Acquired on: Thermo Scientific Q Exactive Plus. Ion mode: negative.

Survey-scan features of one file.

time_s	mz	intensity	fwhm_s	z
1087	257.8194	2.6e5	3	-
1087	161.8426	2.2e5	2	-
1087	221.9030	2.1e5	3	-
1087	163.8470	2.1e5	3	-
1087	136.8946	2.0e5	4	-
1087	166.8332	1.4e5	3	-
1087	203.8445	1.3e5	3	-
1087	153.8687	1.1e5	3	-
1088	215.8687	7.9e5	6	-
1088	125.8732	5.5e5	5	-
1088	217.8657	5.3e5	6	-
1088	244.8508	4.2e5	3	-
1088	246.8479	4.1e5	3	-
1088	127.8703	3.5e5	5	-
1088	255.8224	2.5e5	3	-
1088	161.8499	2.0e5	3	-
1088	256.8767	1.1e5	9	-
1089	254.8796	2.0e5	9	-
1089	165.8918	1.7e5	8	-
1089	187.8612	4.9e5	7	-
1089	189.8582	3.0e5	7	-
1090	146.9660	1.0e6	29	-
1090	101.9809	3.5e5	12	-
1091	197.9633	1.6e5	10	-
1091	197.8899	1.3e5	13	-
1092	206.9728	3.0e5	22	-
1092	146.9387	7.8e5	11	-
1093	190.9286	1.3e6	22	1
1093	102.9488	1.6e5	19	-
1093	185.9498	1.1e5	13	-
1094	89.0244	9.7e5	10	-
1094	225.8975	2.1e5	17	-
1094	114.9341	1.4e5	24	-
1094	117.9287	3.4e5	22	1
1095	173.9263	2.6e5	18	-
1095	146.9387	7.0e5	3	-
1110	96.9696	2.1e5	29	-
1113	89.0244	1.1e6	3	-
1116	197.8081	1.8e5	30	-
1116	195.8110	1.3e5	19	-
1117	146.9660	9.3e5	10	-
1119	101.0244	2.9e5	28	-
1119	96.9696	2.3e5	8	-
1125	87.0088	1.2e5	38	-
1127	146.9660	8.3e5	36	-
1127	96.9601	2.0e5	10	-
1135	96.9601	1.9e5	10	-
1139	89.0244	1.3e6	2	-
1139	117.0193	1.9e5	12	-
1143	96.9601	1.8e5	13	-
1153	117.0193	1.9e5	12	-
1154	101.0244	3.0e5	60	-
1156	96.9601	1.7e5	4	-
1157	96.9601	1.6e5	7	-
1157	88.9881	1.1e5	13	-
1161	121.0295	1.7e5	71	-
1162	87.0088	1.4e5	42	-
1165	116.9285	3.7e5	5	-
1174	121.0295	1.8e5	36	-
1177	96.9601	1.5e5	7	-
1182	117.0193	2.0e5	8	-
1182	87.0088	1.4e5	21	-
1191	117.0193	1.8e5	5	-
1194	96.9601	1.3e5	5	-
